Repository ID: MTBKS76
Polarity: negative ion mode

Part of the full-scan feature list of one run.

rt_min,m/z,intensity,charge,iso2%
18.59,1137.667,1.9e3,-,-
18.59,293.125,1.7e3,-,-
18.63,325.151,3.4e3,-,-
18.76,395.193,4.6e3,-,-
18.88,455.098,1.6e3,-,-
18.92,771.202,4.3e3,1,-
18.92,817.209,4.2e3,-,-
18.92,663.029,1.8e3,-,-
18.92,731.265,1.6e3,-,-
18.92,579.087,1.6e3,-,-
18.96,403.126,7.6e3,1,-
18.96,357.120,7.2e3,1,-
18.96,425.108,3.7e3,-,-
18.96,517.158,2.8e3,-,-
18.96,577.091,2.5e3,-,-
18.96,634.201,1.7e3,-,-
19.00,355.104,1.2e4,1,-
19.00,797.313,8.1e3,1,-
19.00,575.075,6.9e3,1,66
19.00,423.092,4.9e3,-,-
19.00,709.202,4.9e3,1,-
19.00,469.097,4.8e3,-,-
19.00,391.081,3.0e3,-,-
19.00,711.218,3.0e3,-,-
19.00,704.217,2.9e3,-,-
19.00,431.121,2.8e3,-,-
19.00,376.074,1.9e3,-,-
19.00,583.206,1.5e3,-,-
19.04,661.235,2.4e3,-,-
19.04,547.242,2.0e3,-,-
19.04,767.213,1.8e3,-,-
19.04,681.205,1.5e3,-,-
19.08,191.056,6.3e3,-,-
19.08,729.167,3.2e3,1,-
19.08,724.182,3.0e3,1,-
19.08,389.065,2.6e3,-,-
19.08,443.058,1.6e3,-,-
19.08,461.168,1.6e3,-,-
19.08,385.115,1.6e3,-,-
19.12,117.697,2.0e3,-,-
